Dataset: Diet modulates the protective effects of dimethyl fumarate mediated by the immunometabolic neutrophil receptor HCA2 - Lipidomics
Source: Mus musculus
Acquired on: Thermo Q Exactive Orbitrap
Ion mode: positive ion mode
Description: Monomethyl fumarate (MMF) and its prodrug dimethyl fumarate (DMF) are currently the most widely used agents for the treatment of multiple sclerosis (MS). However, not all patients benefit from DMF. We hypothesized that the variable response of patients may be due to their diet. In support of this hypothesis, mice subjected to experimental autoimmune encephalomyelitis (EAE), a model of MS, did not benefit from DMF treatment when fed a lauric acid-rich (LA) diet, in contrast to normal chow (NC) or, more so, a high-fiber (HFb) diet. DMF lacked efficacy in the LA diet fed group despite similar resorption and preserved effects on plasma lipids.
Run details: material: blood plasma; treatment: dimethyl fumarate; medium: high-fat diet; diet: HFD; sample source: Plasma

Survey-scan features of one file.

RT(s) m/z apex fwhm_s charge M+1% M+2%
76 726.8938 1.1e7 12 2 116 -
76 1463.8054 1.0e7 12 1 91 -
76 935.4732 1.0e7 7 2 80 -
76 748.9065 1.0e7 15 2 113 -
76 941.5146 1.0e7 12 2 92 -
76 1523.8046 9.8e6 10 1 76 -
76 589.3071 9.1e6 10 - - -
76 828.9710 8.4e6 15 2 95 -
76 986.0403 7.4e6 7 - - -
76 964.0301 7.4e6 7 - - -
76 1611.8528 7.4e6 15 - - -
76 671.3198 7.4e6 7 - - -
76 1507.8304 7.3e6 12 1 104 -
76 1567.8306 6.7e6 12 - - -
76 675.3827 6.2e6 12 - - -
76 785.4083 5.8e6 7 - - -
76 660.8555 5.5e6 12 - - -
76 588.3437 4.8e6 10 - - -
76 585.2827 4.6e6 10 - - -
76 1023.5454 3.1e6 12 - - -
79 1199.6514 1.2e7 12 1 64 -
79 1435.7533 1.2e7 10 1 60 -
79 1419.7820 1.1e7 12 1 99 -
79 1303.6749 1.1e7 10 1 81 -
79 1259.6503 1.1e7 10 - - -
79 619.3066 9.8e6 10 - - -
79 1215.6242 9.1e6 12 1 69 -
79 1155.6264 8.3e6 12 1 70 -
79 1171.5991 8.2e6 10 - - -
79 858.9718 7.9e6 10 - - -
79 305.1542 7.6e6 10 - - -
79 950.5038 7.3e6 10 - - -
79 1127.5729 7.3e6 10 - - -
79 1551.8590 6.9e6 15 1 84 -
79 1111.5956 6.1e6 10 - - -
79 880.9852 4.8e6 15 2 82 -
79 567.2932 4.5e6 10 - - -
79 1595.8852 4.3e6 15 - - -
79 1067.5728 4.1e6 15 - - -
79 741.3855 3.9e6 15 - - -
79 1083.5475 3.7e6 12 - - -
79 541.2576 3.4e6 12 - - -
79 629.3095 3.4e6 15 - - -
79 859.4729 3.3e6 12 - - -
79 1639.9042 2.6e6 10 - - -
82 707.9155 5.5e6 16 - - -
82 529.6436 5.1e6 15 - - -
82 330.0591 3.5e6 8 - - -
84 584.8539 3.6e6 18 - - -
84 528.3263 3.5e6 8 - - -
87 513.1594 3.5e6 8 - - -
87 515.1561 2.7e6 8 - - -
87 616.3778 2.7e6 8 - - -
87 421.1565 2.1e6 11 - - -
87 817.9817 1.3e6 8 - - -
90 607.1587 1.4e6 9 - - -
90 369.2608 1.1e6 23 - - -
90 821.0228 7.1e5 15 - - -
92 495.1491 4.1e6 10 1 20 62
92 443.2374 3.5e6 13 - - -
92 504.1686 2.6e6 10 1 29 42
92 779.3326 1.9e6 13 1 37 -
92 331.0424 1.4e6 15 - - -
92 531.1258 1.2e6 10 - - -
92 864.5465 1.1e6 13 1 35 -
92 887.0618 8.8e5 8 - - -
92 908.5719 5.2e5 12 - - -
92 499.2844 5.1e5 10 - - -
92 643.1362 4.4e5 8 - - -
92 600.2064 4.2e5 8 - - -
92 621.1356 4.2e5 6 - - -
92 715.1339 3.4e5 17 - - -
94 467.2696 1.8e6 13 1 32 20
94 511.1231 1.3e6 10 1 27 -
94 250.1759 1.0e6 8 - - -
94 293.0955 8.9e5 13 - - -
94 533.1225 8.6e5 12 - - -
94 279.0917 7.8e5 7 - - -
94 295.2247 5.5e5 19 - - -
94 526.1702 4.9e5 10 - - -
94 324.1296 4.7e5 7 - - -
94 277.2145 4.6e5 14 - - -
94 930.5838 4.5e5 10 - - -
94 694.2071 4.1e5 7 - - -
94 776.4954 3.4e5 14 - - -
94 799.5118 2.5e5 11 - - -
94 518.3214 2.1e5 11 - - -
94 287.0528 2.0e5 14 - - -
96 490.1937 6.3e6 10 1 22 61
96 512.3314 2.7e6 12 1 34 -
96 389.1545 1.9e6 12 - - -
96 302.1477 1.5e6 12 1 22 -
96 289.1050 1.5e6 10 - - -
96 501.2856 1.4e6 10 1 43 -
96 321.2400 1.2e6 10 - - -
96 871.3361 9.1e5 12 1 33 -
96 528.1668 8.8e5 7 - - -
96 353.2272 8.0e5 16 1 23 -
96 405.1282 7.1e5 11 - - -
96 669.3201 5.6e5 7 - - -
96 350.1473 4.9e5 10 - - -
96 771.4813 4.5e5 17 - - -
96 685.4367 4.4e5 10 - - -
96 625.1258 4.0e5 14 - - -
96 310.2330 3.9e5 7 - - -
96 494.1879 3.8e5 7 - - -
96 372.1291 3.3e5 7 - - -
96 456.3291 3.1e5 7 - - -
96 261.1445 3.1e5 14 - - -
96 696.2040 2.9e5 7 - - -
96 439.2750 2.7e5 10 - - -
96 369.2012 2.6e5 14 - - -
96 627.4063 2.5e5 12 - - -
96 478.1946 2.5e5 10 - - -
96 626.7361 2.2e5 7 - - -
97 587.1516 1.4e6 14 1 27 80
97 335.1465 8.1e5 10 - - -
97 607.1195 5.1e5 12 - - -
97 534.3140 5.1e5 10 - - -
97 705.2967 4.8e5 10 - - -
97 264.1937 2.2e5 9 - - -
97 639.1020 2.0e5 12 - - -
97 346.0173 1.9e5 17 - - -
99 582.1962 4.8e6 12 1 27 98
99 603.1255 1.5e6 12 1 25 92
99 586.1896 1.5e6 12 1 34 -
99 618.1727 5.2e5 10 - - -
99 301.0960 5.1e5 10 - - -
99 772.4832 4.1e5 12 - - -
99 591.1459 3.4e5 14 - - -
99 622.1665 3.0e5 12 - - -
99 370.2642 2.7e5 17 - - -
99 411.2692 2.5e5 20 - - -
99 963.3373 2.5e5 10 - - -
99 453.1643 2.2e5 11 - - -
99 349.1959 2.1e5 17 - - -
102 761.3229 1.3e6 12 1 37 31
102 316.1635 8.5e5 10 - - -
102 620.1697 6.7e5 10 - - -
102 734.3854 6.4e5 12 1 38 -
102 739.3406 3.8e5 14 1 68 -
102 368.2770 3.7e5 12 - - -
102 419.2377 3.4e5 9 - - -
102 799.2969 3.1e5 11 - - -
102 303.1207 3.0e5 11 - - -
102 641.1005 2.8e5 12 - - -
102 777.2949 2.0e5 14 - - -
104 409.2532 4.8e6 12 1 25 -
104 425.2270 4.0e6 10 1 22 7
104 753.4711 9.6e5 23 1 55 -
104 904.8940 4.8e5 15 - - -
104 756.3672 4.5e5 12 1 57 -
104 797.2983 4.3e5 14 - - -
104 351.2502 3.9e5 12 - - -
104 435.2115 3.6e5 11 - - -
104 769.4446 3.3e5 20 1 60 -
104 344.2771 3.3e5 10 - - -
104 877.5545 2.8e5 25 2 63 -
104 256.2978 2.5e5 25 - - -
104 648.2871 2.5e5 9 - - -
104 755.3143 2.4e5 12 - - -
104 611.3131 2.4e5 14 - - -
104 856.0427 2.3e5 24 - - -
104 738.4723 2.2e5 6 - - -
104 583.2512 1.9e5 14 - - -
106 379.1278 3.3e6 12 1 24 8
106 358.1986 2.0e6 12 1 22 -
106 513.2748 4.4e5 9 - - -
106 697.1246 4.0e5 10 1 34 72
106 681.1504 3.2e5 12 - - -
106 695.1275 3.1e5 10 - - -
106 650.7549 2.6e5 34 - - -
106 635.7450 2.5e5 41 - - -
106 679.7704 2.4e5 24 - - -
106 679.0988 2.2e5 12 - - -
106 404.2977 2.0e5 7 - - -
108 676.1950 2.5e6 12 1 33 50
108 674.1979 1.9e6 12 1 26 -
108 536.3311 3.1e5 24 - - -
108 712.1714 3.0e5 11 - - -
108 680.1900 2.9e5 12 - - -
108 710.1743 2.3e5 12 - - -
108 714.1680 2.2e5 11 - - -
108 679.1529 2.2e5 12 - - -
108 636.1610 2.0e5 11 - - -
109 848.3685 3.9e5 14 1 49 86
109 394.2918 3.3e5 10 1 30 -
109 665.4303 2.2e5 29 3 71 -
109 833.5282 2.1e5 22 2 88 -
111 540.3619 6.5e5 14 1 37 -
111 304.2972 5.9e5 12 1 24 -
111 853.3241 3.7e5 14 - - -
111 560.3304 3.4e5 31 1 38 -
111 922.5882 3.1e5 26 2 78 -
111 855.3212 2.8e5 14 1 49 -
111 596.2728 2.7e5 10 - - -
112 370.2920 6.1e5 11 1 19 -
116 335.2163 1.7e6 11 1 18 -
116 351.1901 7.9e5 10 1 21 -
116 534.3148 6.4e5 11 1 29 -
116 318.2375 4.6e5 12 1 23 -
116 856.5487 4.2e5 24 2 82 -
116 834.5365 3.9e5 20 2 80 -
116 415.2014 2.5e5 10 1 26 -
116 665.0956 2.1e5 41 1 39 -
116 466.2891 2.0e5 12 - - -
116 665.3035 1.9e5 13 1 56 -
117 768.1967 1.0e6 12 1 36 61
117 766.1993 6.2e5 12 1 33 -
117 413.2838 4.3e5 12 1 26 -
117 878.5634 3.6e5 38 2 117 -
117 772.1906 2.6e5 12 1 27 -
117 660.3479 2.3e5 11 - - -
117 901.5801 1.9e5 27 - - -
119 439.2741 3.0e6 11 1 29 4
121 396.3074 2.7e5 12 1 27 -
121 813.0244 2.2e5 20 - - -
121 942.3685 2.1e5 12 1 38 35
122 790.5100 1.9e5 26 2 108 -
123 321.2384 2.5e5 12 - - -
126 305.2450 5.3e5 10 1 26 -
126 536.3310 4.6e5 13 1 32 -
126 716.3747 3.2e5 13 1 47 -
126 737.3035 2.7e5 15 1 50 -
128 721.3298 2.8e5 13 1 48 -
128 389.9701 2.7e5 43 - - -
129 860.2002 2.9e5 13 - - -
131 455.2697 5.8e6 11 1 29 3
131 394.3288 1.7e6 14 1 29 -
131 372.3082 1.2e6 11 1 23 -
131 588.3021 3.0e5 14 1 37 -
131 862.1975 2.6e5 13 - - -
132 542.3216 1.5e6 11 - - -
132 422.3234 2.0e5 9 - - -
132 564.3025 2.0e5 12 - - -
133 514.2881 5.7e5 19 - - -
133 383.2016 4.1e5 9 - - -
133 892.3023 3.6e5 11 - - -
133 813.5287 2.6e5 29 - - -
133 919.2360 2.6e5 11 - - -
133 946.8322 2.5e5 13 - - -
133 826.0132 2.4e5 8 - - -
133 839.5179 2.4e5 12 - - -
133 347.0146 2.2e5 44 - - -
133 651.0916 2.0e5 8 - - -
133 957.3365 1.9e5 8 - - -
133 948.9212 1.9e5 12 - - -
135 492.3054 2.5e6 22 1 29 -
135 399.2481 2.3e6 12 1 22 -
135 891.5461 5.4e5 8 - - -
135 421.2298 4.0e5 9 - - -
135 901.0786 3.8e5 11 - - -
135 919.9073 3.3e5 11 - - -
135 958.3421 3.0e5 12 - - -
135 826.2640 2.6e5 11 - - -
135 733.7108 2.3e5 12 - - -
135 935.5738 2.3e5 7 - - -
135 823.5149 2.2e5 12 - - -
135 320.2536 2.2e5 14 - - -
135 980.6066 2.1e5 11 - - -
137 540.3032 7.6e6 13 1 29 -
137 490.2878 4.2e6 13 1 25 -
137 481.2299 2.9e6 13 1 28 -
137 739.4928 2.4e6 13 1 44 12
137 556.2769 1.7e6 12 1 29 10
137 500.3109 1.6e6 13 - - -
137 431.2145 1.2e6 9 - - -
137 506.2619 1.1e6 10 - - -
137 643.2819 6.2e5 9 - - -
137 859.0312 4.0e5 9 - - -
137 301.1391 3.7e5 8 - - -
137 925.3228 3.4e5 11 - - -
137 778.4883 3.4e5 10 - - -
137 1001.6136 3.2e5 9 1 83 -
137 885.3033 2.7e5 9 - - -
137 866.5390 2.3e5 11 - - -
137 689.4336 2.3e5 11 - - -
137 991.6118 2.0e5 12 - - -
137 694.4444 1.9e5 41 - - -
140 621.3000 1.6e6 13 - - -
140 603.2900 1.4e6 16 - - -
140 450.2952 1.2e6 11 1 39 -
140 398.3241 9.9e5 13 - - -
140 471.2652 9.0e5 11 - - -
140 506.3219 5.7e5 9 - - -
140 332.3291 5.5e5 9 - - -
140 875.5474 5.5e5 9 1 31 -
140 530.3216 4.5e5 9 - - -
140 361.2711 4.2e5 16 - - -
140 902.8080 3.5e5 10 - - -
140 860.8714 2.9e5 10 - - -
142 744.9698 8.9e5 11 - - -
142 810.7566 7.8e5 8 - - -
142 892.0515 6.7e5 9 - - -
145 516.3037 7.5e6 12 1 24 -
145 1083.6335 5.0e6 9 1 61 -
145 582.2928 4.0e6 15 - - -
145 606.2927 3.6e6 12 1 33 -
145 531.2457 3.4e6 9 1 30 -
145 457.2298 1.9e6 9 - - -
145 532.2776 1.5e6 12 - - -
145 943.2557 1.2e6 6 - - -
145 925.0713 1.2e6 9 - - -
145 1010.6216 7.9e5 6 - - -
145 712.2016 7.1e5 14 - - -
146 1133.6487 1.0e7 10 - - -
146 1059.6338 7.8e6 10 1 59 -
146 1035.6330 6.1e6 10 1 67 -
146 1136.6700 4.2e6 7 - - -
146 550.3265 3.5e6 9 - - -
146 476.3113 3.3e6 10 - - -
149 512.3324 9.2e6 12 1 30 -
149 507.2456 4.0e6 21 - - -
149 913.2340 1.8e6 15 - - -
149 927.9090 1.4e6 12 - - -
152 544.3025 6.6e6 16 - - -
152 1628.9806 6.0e6 11 1 116 109
152 1653.9800 4.8e6 8 - - -
152 1125.6230 3.6e6 10 - - -
152 883.8833 1.9e6 27 3 127 -
155 869.5425 4.1e6 16 - - -
155 1101.6219 2.4e6 23 1 96 -
157 1604.9803 7.8e6 11 1 120 82
157 913.5682 4.1e6 19 - - -
157 1345.8158 3.0e6 14 - - -
157 898.5583 2.0e6 23 - - -
157 937.3340 1.7e6 29 - - -
157 854.8677 1.7e6 25 - - -
159 1078.6267 7.4e6 6 - - -
159 1334.3162 5.9e6 8 1 47 -
159 1021.6189 3.3e6 11 - - -
159 1346.3171 2.1e6 8 - - -
162 520.2963 1.1e7 21 - - -
162 1001.6525 7.0e6 13 1 49 -
162 502.2900 6.7e6 13 - - -
162 1077.6211 4.8e6 19 - - -
162 1321.8145 4.7e6 8 - - -
162 854.5312 2.7e6 23 - - -
162 1074.6557 2.5e6 13 - - -
163 974.5987 7.4e6 6 1 45 -
163 825.5146 1.9e6 21 - - -
166 483.2449 1.1e7 12 1 28 -
166 478.2898 9.1e6 10 1 25 -
166 558.2920 6.1e6 12 1 29 -
166 399.2070 3.3e6 7 - - -
166 1023.6367 2.0e6 44 - - -
168 1111.6611 6.7e6 11 1 84 -
168 881.5481 1.4e6 11 - - -
168 812.2634 9.7e5 15 - - -
169 508.3361 8.8e6 11 1 31 -
169 788.9938 1.8e6 13 2 125 -
171 800.2520 2.7e6 15 2 85 -
171 1001.9571 1.8e6 13 3 164 -
171 949.5911 1.1e6 9 - - -
171 859.7851 1.1e6 9 - - -
174 1115.6947 6.8e6 11 - - -
174 400.3391 5.9e6 11 - - -
174 1139.6946 5.7e6 11 1 76 32
174 756.2262 4.0e6 21 2 81 -
174 552.3406 3.8e6 14 1 41 -
174 811.2588 3.3e6 9 - - -
174 778.2388 3.2e6 23 2 88 -
174 1137.6777 3.0e6 11 - - -
174 528.3405 2.1e6 13 - - -
174 690.4388 2.1e6 18 - - -
174 533.2597 2.1e6 13 - - -
174 1081.6315 2.1e6 12 - - -
174 800.5029 2.0e6 24 - - -
174 1075.6663 2.0e6 18 2 75 -
174 844.2781 1.9e6 9 - - -
174 673.7673 1.9e6 13 - - -
174 979.6197 1.8e6 13 - - -
174 1103.6364 1.7e6 11 - - -
174 978.2719 1.6e6 13 - - -
174 608.3061 1.6e6 13 - - -
174 509.2597 1.6e6 9 - - -
174 957.6072 1.6e6 11 2 145 -
174 1016.9652 1.3e6 13 - - -
174 703.4527 1.2e6 17 - - -
174 948.9217 9.9e5 13 - - -
177 928.5804 7.0e6 22 3 148 -
177 734.2135 6.4e6 17 2 47 -
177 943.2555 5.9e6 22 3 147 -
177 957.9307 5.2e6 17 3 125 -
177 756.4768 4.5e6 14 - - -
177 767.2325 4.3e6 20 2 56 -
177 767.4847 4.2e6 31 2 53 -
177 745.4707 4.1e6 21 - - -
177 712.2005 3.9e6 24 2 53 -
177 745.2202 3.4e6 24 2 68 -
177 722.9562 3.4e6 14 2 140 -
177 733.9623 3.2e6 17 2 97 -
177 679.1815 3.2e6 36 - - -
177 534.2919 3.2e6 25 - - -
177 644.4166 3.0e6 9 3 62 -
177 778.4902 2.9e6 22 1 47 -
177 789.2457 2.7e6 17 1 53 -
177 701.4445 2.6e6 14 - - -
177 987.2818 2.5e6 13 3 146 -
177 766.9822 2.4e6 23 - - -
